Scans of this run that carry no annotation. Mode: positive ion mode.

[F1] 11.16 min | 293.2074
peak | mz | Abundance
1 | 115.9636 | 1000
2 | 117.9596 | 878
3 | 133.9767 | 191
4 | 291.1918 | 154
5 | 229.9584 | 122
6 | 293.2101 | 122
7 | 96.9198 | 107
8 | 233.1967 | 104
9 | 116.9685 | 101
10 | 177.0505 | 98

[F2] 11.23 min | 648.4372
peak | mz | Abundance
1 | 648.4357 | 1000
2 | 645.4901 | 329
3 | 447.2912 | 272
4 | 409.2664 | 253
5 | 409.7722 | 191
6 | 321.2393 | 188
7 | 389.2485 | 183
8 | 438.2829 | 176
9 | 313.2054 | 160
10 | 379.2319 | 152

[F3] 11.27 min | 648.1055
peak | mz | Abundance
1 | 648.1036 | 1000
2 | 645.4844 | 249
3 | 621.4171 | 134
4 | 438.2884 | 118
5 | 447.2919 | 112
6 | 505.3291 | 95
7 | 233.1724 | 91
8 | 554.3817 | 89
9 | 380.2393 | 84
10 | 409.2636 | 84

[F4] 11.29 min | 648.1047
peak | mz | Abundance
1 | 648.1036 | 1000
2 | 645.4808 | 191
3 | 447.2900 | 129
4 | 496.3261 | 126
5 | 389.2533 | 115
6 | 467.8130 | 111
7 | 409.2622 | 102
8 | 117.0926 | 99
9 | 645.5383 | 93
10 | 244.1664 | 84

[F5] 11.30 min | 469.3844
peak | mz | Abundance
1 | 469.3831 | 1000
2 | 185.0089 | 109
3 | 340.1861 | 98
4 | 466.5358 | 81
5 | 174.9910 | 80
6 | 295.2185 | 69
7 | 433.1982 | 67
8 | 219.0376 | 65
9 | 341.1809 | 64
10 | 276.0754 | 63

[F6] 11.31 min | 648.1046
peak | mz | Abundance
1 | 648.1072 | 1000
2 | 505.3334 | 110
3 | 389.2511 | 93
4 | 447.2944 | 90
5 | 467.3107 | 87
6 | 621.4185 | 86
7 | 380.7470 | 82
8 | 175.1297 | 81
9 | 563.3806 | 81
10 | 525.3505 | 79

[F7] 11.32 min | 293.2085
peak | mz | Abundance
1 | 117.9597 | 1000
2 | 115.9651 | 576
3 | 116.9709 | 156
4 | 247.9681 | 155
5 | 229.9577 | 154
6 | 249.9651 | 141
7 | 211.9574 | 131
8 | 118.9721 | 129
9 | 119.9557 | 125
10 | 245.1178 | 98

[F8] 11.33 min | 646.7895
peak | mz | Abundance
1 | 389.2512 | 1000
2 | 621.4163 | 688
3 | 447.2906 | 647
4 | 505.3337 | 643
5 | 380.2438 | 557
6 | 409.2674 | 457
7 | 563.3712 | 432
8 | 175.1313 | 418
9 | 115.0754 | 353
10 | 468.3118 | 305

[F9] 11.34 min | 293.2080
peak | mz | Abundance
1 | 115.9643 | 1000
2 | 117.9591 | 518
3 | 229.9604 | 244
4 | 119.9555 | 159
5 | 133.9734 | 156
6 | 211.9442 | 149
7 | 293.2115 | 125
8 | 267.1359 | 100
9 | 126.9681 | 92
10 | 291.1954 | 91

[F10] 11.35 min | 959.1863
peak | mz | Abundance
1 | 563.3735 | 1000
2 | 244.1651 | 863
3 | 621.4186 | 810
4 | 679.4580 | 747
5 | 215.1449 | 737
6 | 233.1732 | 730
7 | 175.1310 | 687
8 | 186.1238 | 687
9 | 737.5056 | 664
10 | 389.2508 | 637

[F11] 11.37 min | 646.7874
peak | mz | Abundance
1 | 447.2933 | 1000
2 | 389.2495 | 820
3 | 117.0896 | 681
4 | 496.3260 | 631
5 | 409.2630 | 628
6 | 467.8076 | 568
7 | 496.8283 | 568
8 | 554.3653 | 540
9 | 621.4150 | 527
10 | 438.2829 | 511

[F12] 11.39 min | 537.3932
peak | mz | Abundance
1 | 537.3926 | 1000
2 | 535.3250 | 301
3 | 175.0138 | 80
4 | 183.0758 | 75
5 | 269.0462 | 62
6 | 154.9781 | 60
7 | 318.7879 | 58
8 | 327.2259 | 57
9 | 131.0066 | 57
10 | 136.1292 | 55

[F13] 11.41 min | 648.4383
peak | mz | Abundance
1 | 648.4377 | 1000
2 | 438.2900 | 141
3 | 409.2659 | 107
4 | 380.2454 | 106
5 | 389.2508 | 99
6 | 447.2892 | 97
7 | 621.4201 | 85
8 | 467.3062 | 80
9 | 448.2943 | 71
10 | 505.3337 | 70

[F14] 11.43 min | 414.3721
peak | mz | Abundance
1 | 414.3710 | 1000
2 | 149.0962 | 126
3 | 94.0780 | 123
4 | 369.2574 | 120
5 | 155.0311 | 110
6 | 327.2291 | 110
7 | 241.2061 | 108
8 | 124.0885 | 107
9 | 169.0343 | 105
10 | 165.1238 | 104

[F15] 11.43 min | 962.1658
peak | mz | Abundance
1 | 960.6636 | 1000
2 | 962.1687 | 225
3 | 447.2926 | 59
4 | 911.6266 | 45
5 | 186.1258 | 44
6 | 853.5753 | 44
7 | 505.3292 | 44

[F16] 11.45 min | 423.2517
peak | mz | Abundance
1 | 189.0039 | 1000
2 | 170.9939 | 874
3 | 173.0096 | 760
4 | 174.9966 | 656
5 | 199.0245 | 626
6 | 421.2281 | 618
7 | 209.0860 | 546
8 | 130.9991 | 523
9 | 167.0397 | 492
10 | 153.0204 | 485

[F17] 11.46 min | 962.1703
peak | mz | Abundance
1 | 960.6624 | 1000
2 | 962.1686 | 203
3 | 621.4214 | 45
4 | 233.1735 | 44
5 | 679.4564 | 43

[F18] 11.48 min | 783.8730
peak | mz | Abundance
1 | 783.8675 | 1000
2 | 525.3484 | 610
3 | 186.1236 | 328
4 | 438.2849 | 326
5 | 496.3194 | 287
6 | 438.7899 | 278
7 | 117.0892 | 264
8 | 525.8484 | 239
9 | 496.8255 | 231
10 | 331.2124 | 227

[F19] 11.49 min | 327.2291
peak | mz | Abundance
1 | 327.2287 | 1000
2 | 325.2134 | 228
3 | 233.8956 | 218
4 | 261.8958 | 149
5 | 215.8902 | 137
6 | 210.8848 | 127
7 | 228.8933 | 117
8 | 220.8706 | 108
9 | 238.8766 | 103
10 | 245.8828 | 98

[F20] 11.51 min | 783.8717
peak | mz | Abundance
1 | 783.8749 | 1000
2 | 554.3730 | 261
3 | 496.3312 | 255
4 | 438.2876 | 228
5 | 467.3060 | 199
6 | 525.8561 | 189
7 | 563.3777 | 185
8 | 186.0742 | 171
9 | 780.6876 | 155
10 | 525.3482 | 143

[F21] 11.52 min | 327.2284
peak | mz | Abundance
1 | 327.2289 | 1000
2 | 325.2177 | 281
3 | 215.8880 | 264
4 | 210.8819 | 136
5 | 245.8794 | 133
6 | 235.8948 | 132
7 | 115.9648 | 117
8 | 228.8952 | 104
9 | 217.8823 | 101
10 | 220.8678 | 100

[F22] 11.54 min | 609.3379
peak | mz | Abundance
1 | 609.3401 | 1000
2 | 331.1907 | 110
3 | 543.1802 | 110
4 | 561.2624 | 106
5 | 590.4608 | 100
6 | 297.1100 | 88
7 | 411.0890 | 86
8 | 283.0847 | 83
9 | 579.2316 | 82
10 | 607.3891 | 81

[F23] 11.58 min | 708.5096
peak | mz | Abundance
1 | 607.3895 | 1000
2 | 495.2642 | 859
3 | 551.3279 | 829
4 | 663.4509 | 787
5 | 608.3922 | 433
6 | 552.3332 | 430
7 | 496.2693 | 375
8 | 664.4539 | 297
9 | 439.2023 | 172
10 | 609.3949 | 89

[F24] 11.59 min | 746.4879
peak | mz | Abundance
1 | 607.3889 | 1000
2 | 551.3295 | 750
3 | 663.4540 | 576
4 | 495.2660 | 456
5 | 439.1983 | 221
6 | 496.2657 | 201
7 | 608.3934 | 188
8 | 664.4553 | 184
9 | 552.3301 | 170
10 | 553.3309 | 100

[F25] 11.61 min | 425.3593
peak | mz | Abundance
1 | 425.3608 | 1000
2 | 170.9969 | 432
3 | 174.9876 | 296
4 | 199.0039 | 256
5 | 199.0266 | 255
6 | 145.0154 | 224
7 | 341.2015 | 213
8 | 172.9894 | 201
9 | 167.0391 | 196
10 | 173.0104 | 188

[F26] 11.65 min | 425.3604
peak | mz | Abundance
1 | 425.3583 | 1000
2 | 170.9947 | 190
3 | 199.0284 | 175
4 | 173.0101 | 157
5 | 184.9845 | 152
6 | 187.0081 | 147
7 | 187.0267 | 135
8 | 174.9929 | 124
9 | 157.0135 | 122
10 | 195.0672 | 115

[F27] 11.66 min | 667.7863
peak | mz | Abundance
1 | 667.7845 | 1000
2 | 380.2453 | 108
3 | 409.2662 | 94
4 | 343.2191 | 82
5 | 117.0924 | 75
6 | 467.3064 | 74
7 | 505.3350 | 69
8 | 621.4162 | 69
9 | 524.3436 | 68
10 | 497.3362 | 67

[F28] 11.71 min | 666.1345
peak | mz | Abundance
1 | 389.2512 | 1000
2 | 467.3104 | 942
3 | 447.2934 | 647
4 | 497.3230 | 532
5 | 311.2965 | 507
6 | 380.2437 | 452
7 | 390.2499 | 452
8 | 496.3331 | 452
9 | 409.2641 | 444
10 | 467.8062 | 430

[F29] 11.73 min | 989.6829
peak | mz | Abundance
1 | 989.6829 | 1000
2 | 117.0925 | 157
3 | 390.2580 | 123
4 | 737.5012 | 121
5 | 621.4059 | 88
6 | 99.0838 | 84
7 | 157.1211 | 83
8 | 795.5346 | 80
9 | 389.2493 | 77
10 | 115.0759 | 75

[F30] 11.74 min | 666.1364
peak | mz | Abundance
1 | 447.2912 | 1000
2 | 621.4084 | 750
3 | 380.2453 | 587
4 | 409.2630 | 563
5 | 313.1977 | 521
6 | 389.2492 | 489
7 | 117.0912 | 473
8 | 467.8113 | 468
9 | 505.3371 | 456
10 | 467.3046 | 403

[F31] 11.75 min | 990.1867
peak | mz | Abundance
1 | 990.1846 | 1000
2 | 117.0908 | 119
3 | 186.1233 | 83
4 | 206.1466 | 77
5 | 99.0804 | 76
6 | 679.4610 | 72
7 | 175.1323 | 69
8 | 795.5416 | 68
9 | 853.5718 | 66
10 | 323.1160 | 52

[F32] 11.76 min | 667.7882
peak | mz | Abundance
1 | 667.7863 | 1000
2 | 447.2901 | 84
3 | 389.2485 | 78
4 | 621.4175 | 67
5 | 505.3331 | 63
6 | 438.2879 | 60
7 | 467.3032 | 58
8 | 409.7681 | 56
9 | 438.7860 | 54
10 | 380.2446 | 52

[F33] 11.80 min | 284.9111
peak | mz | Abundance
1 | 192.8741 | 1000
2 | 210.8838 | 913
3 | 220.8682 | 696
4 | 228.8950 | 614
5 | 233.8997 | 484
6 | 215.8879 | 446
7 | 115.9649 | 389
8 | 230.8703 | 362
9 | 116.9737 | 343
10 | 212.8784 | 313

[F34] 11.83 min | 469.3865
peak | mz | Abundance
1 | 469.3829 | 1000
2 | 140.0699 | 128
3 | 255.0679 | 104
4 | 191.0026 | 87
5 | 181.0510 | 73
6 | 187.0156 | 73
7 | 133.9880 | 71
8 | 168.0331 | 70
9 | 341.1768 | 70
10 | 171.0119 | 69

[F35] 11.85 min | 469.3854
peak | mz | Abundance
1 | 469.3853 | 1000
2 | 467.2627 | 130
3 | 172.9879 | 116
4 | 339.1830 | 111
5 | 229.1601 | 94
6 | 174.9863 | 93
7 | 412.2144 | 89
8 | 287.9347 | 83
9 | 265.9546 | 81
10 | 337.1828 | 81

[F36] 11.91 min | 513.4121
peak | mz | Abundance
1 | 513.4127 | 1000
2 | 256.2671 | 185
3 | 283.2639 | 173
4 | 102.0921 | 121
5 | 284.2946 | 102
6 | 343.2194 | 87
7 | 327.2287 | 83
8 | 284.2709 | 82
9 | 299.1920 | 80
10 | 91.0603 | 78

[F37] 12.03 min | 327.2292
peak | mz | Abundance
1 | 327.2296 | 1000
2 | 325.2149 | 160
3 | 210.8814 | 125
4 | 243.8846 | 96
5 | 233.9004 | 95
6 | 215.8886 | 94
7 | 184.9824 | 85
8 | 222.8639 | 77
9 | 115.9640 | 76
10 | 192.8733 | 67

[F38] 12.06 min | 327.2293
peak | mz | Abundance
1 | 327.2297 | 1000
2 | 210.8862 | 170
3 | 325.2136 | 163
4 | 233.9006 | 161
5 | 235.8939 | 134
6 | 220.8672 | 124
7 | 215.8899 | 123
8 | 263.8932 | 118
9 | 192.8744 | 107
10 | 238.8776 | 98

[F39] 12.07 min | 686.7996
peak | mz | Abundance
1 | 686.8019 | 1000
2 | 467.8018 | 175
3 | 583.9014 | 137
4 | 621.4153 | 126
5 | 438.2882 | 120
6 | 667.4471 | 119
7 | 409.2610 | 115
8 | 561.3561 | 115
9 | 496.3355 | 103
10 | 389.2510 | 102

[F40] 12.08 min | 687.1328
peak | mz | Abundance
1 | 687.1360 | 1000
2 | 685.4319 | 174
3 | 438.2831 | 99
4 | 389.2526 | 98
5 | 505.3395 | 94
6 | 467.3068 | 93
7 | 679.4537 | 90
8 | 380.2441 | 79
9 | 563.3723 | 73
10 | 351.2325 | 70

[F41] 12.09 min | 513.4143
peak | mz | Abundance
1 | 513.4114 | 1000
2 | 283.2631 | 250
3 | 284.2636 | 228
4 | 256.2634 | 202
5 | 343.2177 | 132
6 | 511.3352 | 106
7 | 177.0799 | 105
8 | 274.2754 | 105
9 | 246.9638 | 103
10 | 375.0672 | 99

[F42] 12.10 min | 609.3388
peak | mz | Abundance
1 | 609.3394 | 1000
2 | 473.1510 | 181
3 | 311.1242 | 158
4 | 428.1578 | 151
5 | 293.2106 | 149
6 | 327.2332 | 138
7 | 311.2995 | 115
8 | 321.2511 | 108
9 | 437.2043 | 108
10 | 564.8845 | 108

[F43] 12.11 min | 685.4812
peak | mz | Abundance
1 | 438.7851 | 1000
2 | 313.1970 | 982
3 | 505.3336 | 982
4 | 563.3749 | 810
5 | 331.2143 | 782
6 | 679.4595 | 747
7 | 526.3580 | 724
8 | 157.0991 | 701
9 | 438.2887 | 672
10 | 233.1722 | 649

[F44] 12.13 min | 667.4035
peak | mz | Abundance
1 | 667.4015 | 1000
2 | 343.2261 | 258
3 | 665.5812 | 221
4 | 109.1082 | 179
5 | 485.3697 | 177
6 | 664.5839 | 174
7 | 622.0462 | 157
8 | 664.8122 | 154
9 | 140.0958 | 144
10 | 327.2318 | 132

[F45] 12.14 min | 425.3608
peak | mz | Abundance
1 | 425.3595 | 1000
2 | 185.0147 | 177
3 | 189.0065 | 139
4 | 174.9882 | 127
5 | 130.9976 | 97
6 | 377.2606 | 94
7 | 172.9983 | 92
8 | 132.9957 | 88
9 | 199.0439 | 85
10 | 181.0510 | 82

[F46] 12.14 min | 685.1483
peak | mz | Abundance
1 | 380.2459 | 1000
2 | 389.2498 | 858
3 | 679.4587 | 720
4 | 467.3070 | 707
5 | 496.8257 | 699
6 | 563.3771 | 671
7 | 409.2627 | 642
8 | 621.4109 | 594
9 | 554.3720 | 561
10 | 117.0906 | 532

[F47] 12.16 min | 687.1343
peak | mz | Abundance
1 | 687.1355 | 1000
2 | 685.4336 | 74
3 | 621.4123 | 74
4 | 505.3340 | 69
5 | 679.4566 | 63
6 | 496.3232 | 61
7 | 117.0905 | 49
8 | 331.2018 | 48
9 | 186.1279 | 47
10 | 447.2886 | 45

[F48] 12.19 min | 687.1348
peak | mz | Abundance
1 | 687.1326 | 1000
2 | 447.2897 | 66
3 | 496.8298 | 58
4 | 380.2441 | 52
5 | 409.2654 | 49
6 | 679.4554 | 48
7 | 467.8075 | 38
8 | 467.3058 | 35
9 | 685.4293 | 35
10 | 505.3372 | 34

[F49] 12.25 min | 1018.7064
peak | mz | Abundance
1 | 1018.7072 | 1000
2 | 447.2944 | 202
3 | 117.0904 | 163
4 | 795.5524 | 162
5 | 186.1257 | 161
6 | 505.3364 | 144
7 | 621.4151 | 143
8 | 233.1645 | 119
9 | 738.5121 | 114
10 | 563.3889 | 101

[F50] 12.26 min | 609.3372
peak | mz | Abundance
1 | 609.3397 | 1000
2 | 496.2908 | 102
3 | 109.0521 | 94
4 | 473.1665 | 86
5 | 281.0499 | 83
6 | 375.2595 | 79
7 | 393.2245 | 79
8 | 301.1325 | 78
9 | 342.2093 | 73
10 | 435.2280 | 69

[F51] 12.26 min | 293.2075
peak | mz | Abundance
1 | 115.9636 | 1000
2 | 117.9599 | 310
3 | 133.9788 | 227
4 | 211.9400 | 157
5 | 229.9648 | 141
6 | 247.9662 | 124
7 | 149.1060 | 110
8 | 158.9627 | 108
9 | 276.1449 | 102
10 | 228.8895 | 99

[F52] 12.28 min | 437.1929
peak | mz | Abundance
1 | 437.1947 | 1000
2 | 303.1247 | 181
3 | 174.9879 | 156
4 | 140.0748 | 122
5 | 255.0625 | 115
6 | 144.9797 | 112
7 | 276.0197 | 112
8 | 435.3273 | 110
9 | 115.0803 | 107
10 | 268.1443 | 105

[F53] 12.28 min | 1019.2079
peak | mz | Abundance
1 | 1019.2066 | 1000
2 | 177.1173 | 165
3 | 679.4511 | 109
4 | 302.2052 | 105
5 | 101.1030 | 101
6 | 338.9668 | 92
7 | 854.5783 | 91
8 | 737.4945 | 90
9 | 186.1232 | 84
10 | 157.1235 | 83

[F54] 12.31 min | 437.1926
peak | mz | Abundance
1 | 437.1920 | 1000
2 | 189.0025 | 98
3 | 117.9597 | 88
4 | 112.9768 | 87
5 | 267.1180 | 86
6 | 141.9796 | 84
7 | 417.2951 | 83
8 | 393.2259 | 79
9 | 199.0524 | 78
10 | 346.2588 | 77

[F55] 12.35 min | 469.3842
peak | mz | Abundance
1 | 469.3859 | 1000
2 | 156.0244 | 76
3 | 203.0235 | 76
4 | 140.9843 | 51
5 | 343.2222 | 51
6 | 228.7964 | 50
7 | 300.2882 | 50
8 | 467.2098 | 50
9 | 467.7403 | 48
10 | 244.1449 | 47

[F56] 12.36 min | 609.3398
peak | mz | Abundance
1 | 609.3387 | 1000
2 | 327.2190 | 137
3 | 373.2197 | 100
4 | 233.0767 | 88
5 | 339.1131 | 82
6 | 340.1608 | 79
7 | 289.0154 | 73
8 | 321.2397 | 72
9 | 565.2721 | 72
10 | 275.0562 | 71

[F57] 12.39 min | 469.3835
peak | mz | Abundance
1 | 469.3853 | 1000
2 | 245.0695 | 99
3 | 301.2098 | 92
4 | 171.0012 | 90
5 | 90.9788 | 73
6 | 395.1465 | 73
7 | 176.9878 | 72
8 | 225.0176 | 70
9 | 301.1050 | 69
10 | 185.0050 | 67

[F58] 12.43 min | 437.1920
peak | mz | Abundance
1 | 437.1921 | 1000
2 | 327.2345 | 184
3 | 255.0611 | 114
4 | 138.1008 | 110
5 | 98.9400 | 107
6 | 156.9816 | 107
7 | 303.1502 | 107
8 | 323.0017 | 107
9 | 435.1725 | 105
10 | 163.1553 | 104

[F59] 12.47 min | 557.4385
peak | mz | Abundance
1 | 557.4375 | 1000
2 | 327.2315 | 196
3 | 266.1915 | 176
4 | 285.1422 | 165
5 | 261.0504 | 150
6 | 477.9363 | 143
7 | 267.1101 | 136
8 | 555.5316 | 136
9 | 477.2804 | 134
10 | 460.2643 | 132

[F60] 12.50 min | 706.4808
peak | mz | Abundance
1 | 706.4827 | 1000
2 | 371.2430 | 680
3 | 703.4930 | 680
4 | 158.9630 | 541
5 | 373.2257 | 526
6 | 497.8468 | 484
7 | 437.1921 | 448
8 | 687.1434 | 433
9 | 686.7953 | 428
10 | 496.8291 | 392

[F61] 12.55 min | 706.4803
peak | mz | Abundance
1 | 706.4811 | 1000
2 | 389.2545 | 153
3 | 409.7967 | 151
4 | 525.8529 | 125
5 | 85.1045 | 117
6 | 327.2256 | 116
7 | 686.7863 | 115
8 | 373.2258 | 98
9 | 244.1603 | 96
10 | 427.1525 | 96

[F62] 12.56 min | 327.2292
peak | mz | Abundance
1 | 327.2284 | 1000
2 | 215.8881 | 162
3 | 325.2097 | 98
4 | 233.9002 | 93
5 | 235.8889 | 72
6 | 243.8822 | 71
7 | 220.8671 | 69
8 | 261.8919 | 68
9 | 210.8866 | 62
10 | 325.1746 | 57

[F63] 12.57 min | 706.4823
peak | mz | Abundance
1 | 706.4855 | 1000
2 | 496.3267 | 155
3 | 467.3032 | 113
4 | 505.3390 | 88
5 | 621.4224 | 86
6 | 380.7549 | 85
7 | 438.2839 | 82
8 | 679.4642 | 77
9 | 701.1879 | 75
10 | 497.8373 | 70

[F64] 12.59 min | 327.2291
peak | mz | Abundance
1 | 327.2296 | 1000
2 | 233.9007 | 214
3 | 215.8905 | 153
4 | 251.9151 | 136
5 | 220.8658 | 127
6 | 115.9663 | 123
7 | 325.2137 | 120
8 | 217.8857 | 112
9 | 238.8757 | 103
10 | 222.8714 | 95

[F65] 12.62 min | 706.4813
peak | mz | Abundance
1 | 706.4797 | 1000
2 | 467.3063 | 96
3 | 351.2235 | 84
4 | 313.1970 | 76
5 | 505.3276 | 66
6 | 525.8679 | 65
7 | 117.0892 | 62
8 | 496.3277 | 61
9 | 612.4096 | 59
10 | 409.2684 | 56

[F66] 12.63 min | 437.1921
peak | mz | Abundance
1 | 437.1925 | 1000
2 | 373.1830 | 161
3 | 435.3277 | 160
4 | 327.2298 | 129
5 | 159.0781 | 123
6 | 158.9653 | 118
7 | 211.1456 | 114
8 | 396.8353 | 111
9 | 291.1378 | 109
10 | 303.1180 | 109

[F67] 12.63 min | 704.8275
peak | mz | Abundance
1 | 525.8488 | 1000
2 | 389.2476 | 952
3 | 496.3331 | 945
4 | 621.4171 | 897
5 | 467.3115 | 861
6 | 117.0911 | 794
7 | 679.4559 | 721
8 | 409.2633 | 715
9 | 438.2971 | 636
10 | 447.2909 | 606

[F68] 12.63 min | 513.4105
peak | mz | Abundance
1 | 513.4133 | 1000
2 | 283.2638 | 167
3 | 256.2645 | 162
4 | 161.1027 | 115
5 | 343.2192 | 114
6 | 172.0611 | 103
7 | 257.2626 | 85
8 | 88.0768 | 84
9 | 218.0768 | 77
10 | 116.1403 | 75

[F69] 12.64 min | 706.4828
peak | mz | Abundance
1 | 706.4821 | 1000
2 | 467.3161 | 82
3 | 438.2903 | 73
4 | 409.2679 | 73
5 | 447.2915 | 58
6 | 621.4266 | 52
7 | 438.7875 | 48
8 | 496.8318 | 39
9 | 380.7435 | 39
10 | 291.2241 | 38

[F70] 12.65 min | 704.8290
peak | mz | Abundance
1 | 351.2239 | 1000
2 | 563.3735 | 978
3 | 380.2483 | 812
4 | 447.2928 | 812
5 | 409.2678 | 688
6 | 467.3115 | 612
7 | 467.8152 | 567
8 | 215.1447 | 549
9 | 186.1250 | 540
10 | 157.1035 | 536

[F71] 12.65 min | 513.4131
peak | mz | Abundance
1 | 513.4109 | 1000
2 | 256.2640 | 133
3 | 284.2613 | 131
4 | 343.2236 | 103
5 | 373.2408 | 83
6 | 273.0915 | 65
7 | 301.2085 | 65
8 | 351.2217 | 63
9 | 336.8109 | 62
10 | 509.0050 | 61

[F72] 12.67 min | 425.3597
peak | mz | Abundance
1 | 425.3571 | 1000
2 | 199.0279 | 211
3 | 189.0087 | 159
4 | 199.0019 | 157
5 | 184.9929 | 154
6 | 176.9845 | 150
7 | 195.0719 | 142
8 | 383.1131 | 120
9 | 174.9882 | 118
10 | 118.9700 | 112

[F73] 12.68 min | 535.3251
peak | mz | Abundance
1 | 535.3227 | 1000
2 | 533.3834 | 180
3 | 367.2132 | 147
4 | 301.2131 | 145
5 | 345.2065 | 133
6 | 205.0535 | 118
7 | 139.0954 | 111
8 | 369.0553 | 111
9 | 117.9986 | 110
10 | 339.2009 | 110

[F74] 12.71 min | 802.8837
peak | mz | Abundance
1 | 802.8898 | 1000
2 | 438.2879 | 440
3 | 583.8865 | 244
4 | 380.2387 | 226
5 | 526.3622 | 226
6 | 168.1028 | 219
7 | 351.7285 | 211
8 | 750.2528 | 208
9 | 389.2627 | 195
10 | 117.0934 | 193

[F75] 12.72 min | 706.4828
peak | mz | Abundance
1 | 706.4819 | 1000
2 | 438.2843 | 37
3 | 175.1306 | 34
4 | 554.3648 | 34
5 | 496.3284 | 31
6 | 583.3864 | 28
7 | 679.4614 | 28
8 | 438.8031 | 27
9 | 409.2667 | 27
10 | 467.3098 | 27

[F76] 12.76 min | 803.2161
peak | mz | Abundance
1 | 803.2180 | 1000
2 | 525.3476 | 923
3 | 554.3611 | 699
4 | 438.2866 | 595
5 | 233.1794 | 590
6 | 467.3065 | 546
7 | 467.8091 | 503
8 | 186.1241 | 492
9 | 423.2774 | 421
10 | 707.1702 | 421

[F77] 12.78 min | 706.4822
peak | mz | Abundance
1 | 706.4822 | 1000
2 | 467.3102 | 70
3 | 496.3230 | 68
4 | 409.2642 | 61
5 | 157.1038 | 49
6 | 438.2880 | 42
7 | 389.2484 | 41
8 | 487.3272 | 40
9 | 409.7675 | 39
10 | 563.3712 | 39

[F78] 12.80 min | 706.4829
peak | mz | Abundance
1 | 706.4825 | 1000
2 | 438.2840 | 54
3 | 679.4677 | 54
4 | 438.7859 | 43
5 | 467.3104 | 43
6 | 380.2434 | 40
7 | 505.3352 | 38
8 | 215.1430 | 38
9 | 389.2520 | 37
10 | 621.4200 | 36

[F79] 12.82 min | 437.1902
peak | mz | Abundance
1 | 437.1914 | 1000
2 | 435.3330 | 180
3 | 259.2134 | 130
4 | 325.2144 | 127
5 | 347.2360 | 126
6 | 321.1719 | 122
7 | 184.9770 | 116
8 | 167.0478 | 112
9 | 147.0766 | 105
10 | 185.0188 | 102

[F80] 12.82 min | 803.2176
peak | mz | Abundance
1 | 803.2176 | 1000
2 | 157.1063 | 266
3 | 409.2704 | 241
4 | 612.9037 | 209
5 | 525.3538 | 179
6 | 467.2967 | 166
7 | 496.3366 | 164
8 | 115.0781 | 148
9 | 331.2128 | 143
10 | 273.1802 | 129

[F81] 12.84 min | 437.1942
peak | mz | Abundance
1 | 437.1926 | 1000
2 | 435.3194 | 274
3 | 232.1188 | 160
4 | 170.0413 | 143
5 | 102.9694 | 137
6 | 313.1679 | 137
7 | 393.2130 | 135
8 | 149.0260 | 129
9 | 255.0557 | 129
10 | 325.2140 | 129

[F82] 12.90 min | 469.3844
peak | mz | Abundance
1 | 469.3849 | 1000
2 | 467.5354 | 90
3 | 466.5346 | 79
4 | 301.2042 | 75
5 | 299.1666 | 74
6 | 183.0061 | 64
7 | 147.0139 | 62
8 | 343.2252 | 62
9 | 297.1756 | 61
10 | 337.1722 | 61

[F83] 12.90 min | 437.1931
peak | mz | Abundance
1 | 437.1953 | 1000
2 | 203.0235 | 163
3 | 267.1141 | 145
4 | 90.0220 | 137
5 | 435.3321 | 118
6 | 282.1294 | 110
7 | 169.0138 | 107
8 | 327.2333 | 107
9 | 148.0594 | 105
10 | 250.9658 | 101

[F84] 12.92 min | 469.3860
peak | mz | Abundance
1 | 469.3863 | 1000
2 | 173.9882 | 79
3 | 200.2404 | 78
4 | 191.1455 | 73
5 | 227.0918 | 71
6 | 184.1372 | 70
7 | 203.0659 | 70
8 | 463.0961 | 68
9 | 141.0716 | 67
10 | 297.3641 | 67

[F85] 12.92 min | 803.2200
peak | mz | Abundance
1 | 803.2170 | 1000
2 | 447.2875 | 292
3 | 799.4708 | 212
4 | 380.2404 | 207
5 | 115.0760 | 205
6 | 738.4951 | 193
7 | 408.2541 | 191
8 | 429.2773 | 176
9 | 505.3478 | 176
10 | 525.3387 | 172

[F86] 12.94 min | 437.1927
peak | mz | Abundance
1 | 437.1937 | 1000
2 | 174.9877 | 183
3 | 435.3229 | 176
4 | 323.1590 | 167
5 | 313.1665 | 165
6 | 315.1585 | 158
7 | 158.9653 | 153
8 | 275.0263 | 146
9 | 283.0892 | 128
10 | 118.0676 | 124

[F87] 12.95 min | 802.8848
peak | mz | Abundance
1 | 802.8826 | 1000
2 | 409.2645 | 325
3 | 467.8135 | 231
4 | 438.2821 | 227
5 | 496.8224 | 203
6 | 612.4146 | 201
7 | 799.4841 | 193
8 | 800.4718 | 187
9 | 554.8784 | 177
10 | 447.2888 | 163

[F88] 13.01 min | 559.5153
peak | mz | Abundance
1 | 559.5148 | 1000
2 | 557.4402 | 245
3 | 233.0738 | 83
4 | 327.2245 | 77
5 | 255.0541 | 65
6 | 493.8802 | 59
7 | 540.1088 | 56
8 | 289.1368 | 56
9 | 158.9698 | 55
10 | 293.2410 | 49

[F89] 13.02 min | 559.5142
peak | mz | Abundance
1 | 559.5154 | 1000
2 | 557.4329 | 253
3 | 327.2271 | 109
4 | 327.2793 | 61
5 | 328.2328 | 59
6 | 351.2494 | 58
7 | 273.2294 | 57
8 | 557.3694 | 52
9 | 161.1254 | 51
10 | 216.1321 | 49

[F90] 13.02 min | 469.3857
peak | mz | Abundance
1 | 469.3844 | 1000
2 | 140.0683 | 144
3 | 339.1803 | 88
4 | 349.3280 | 85
5 | 189.1336 | 83
6 | 466.5337 | 83
7 | 302.1959 | 81
8 | 311.0925 | 79
9 | 255.0696 | 78
10 | 201.9174 | 74

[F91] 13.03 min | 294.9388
peak | mz | Abundance
1 | 115.9643 | 1000
2 | 117.9612 | 510
3 | 126.9681 | 219
4 | 213.9383 | 218
5 | 135.9712 | 192
6 | 133.9719 | 188
7 | 172.1263 | 159
8 | 65.0885 | 146
9 | 136.0899 | 146
10 | 102.0888 | 132

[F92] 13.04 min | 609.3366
peak | mz | Abundance
1 | 609.3368 | 1000
2 | 327.2225 | 235
3 | 283.0950 | 134
4 | 187.0318 | 129
5 | 473.1550 | 121
6 | 414.1783 | 116
7 | 351.2402 | 110
8 | 261.0439 | 108
9 | 441.2116 | 108
10 | 357.1696 | 107

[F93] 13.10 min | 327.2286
peak | mz | Abundance
1 | 327.2296 | 1000
2 | 325.2153 | 176
3 | 233.9008 | 99
4 | 261.8926 | 79
5 | 230.8884 | 73
6 | 98.9618 | 70
7 | 215.8894 | 58
8 | 325.1799 | 48
9 | 202.8661 | 48
10 | 228.8940 | 46

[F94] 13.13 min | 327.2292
peak | mz | Abundance
1 | 327.2287 | 1000
2 | 243.8845 | 162
3 | 228.8940 | 150
4 | 325.2115 | 130
5 | 210.8859 | 130
6 | 215.8891 | 126
7 | 233.9005 | 89
8 | 245.8828 | 84
9 | 230.8672 | 83
10 | 116.9688 | 71

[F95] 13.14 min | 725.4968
peak | mz | Abundance
1 | 725.4946 | 1000
2 | 685.4384 | 253
3 | 686.4346 | 195
4 | 327.2271 | 146
5 | 641.9164 | 141
6 | 380.2539 | 137
7 | 706.1457 | 136
8 | 467.3008 | 120
9 | 313.2047 | 112
10 | 409.2760 | 110

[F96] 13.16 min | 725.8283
peak | mz | Abundance
1 | 725.8279 | 1000
2 | 685.4325 | 312
3 | 496.3348 | 136
4 | 409.2661 | 94
5 | 554.3668 | 77
6 | 438.7880 | 72
7 | 720.5800 | 70
8 | 670.6938 | 67
9 | 706.4750 | 66
10 | 343.2215 | 62

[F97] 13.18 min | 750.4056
peak | mz | Abundance
1 | 709.3783 | 1000
2 | 710.3820 | 649
3 | 711.3785 | 417
4 | 712.3790 | 276
5 | 343.2256 | 55
6 | 712.3115 | 42
7 | 706.1609 | 41

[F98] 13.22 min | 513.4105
peak | mz | Abundance
1 | 513.4106 | 1000
2 | 256.2654 | 296
3 | 283.2610 | 163
4 | 328.2222 | 159
5 | 135.0416 | 77
6 | 147.0236 | 73
7 | 209.2390 | 73
8 | 255.0667 | 71
9 | 284.2798 | 71
10 | 135.0832 | 69

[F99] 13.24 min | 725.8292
peak | mz | Abundance
1 | 725.8299 | 1000
2 | 685.4335 | 285
3 | 351.2257 | 117
4 | 686.4438 | 86
5 | 380.2478 | 83
6 | 389.2544 | 80
7 | 331.2094 | 77
8 | 409.2644 | 67
9 | 438.2846 | 65
10 | 554.3691 | 61

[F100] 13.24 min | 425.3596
peak | mz | Abundance
1 | 425.3599 | 1000
2 | 189.0117 | 159
3 | 184.9880 | 140
4 | 116.9804 | 126
5 | 423.2572 | 121
6 | 167.0332 | 111
7 | 181.0508 | 111
8 | 185.0095 | 109
9 | 288.1612 | 89
10 | 169.0271 | 88

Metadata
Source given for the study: environmental samples
Mass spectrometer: maXis
Preparation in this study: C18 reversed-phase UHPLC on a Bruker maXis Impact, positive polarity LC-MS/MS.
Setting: cave
Material: bacterial isolate
Data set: Cave Bacteria Metabolic Profiling
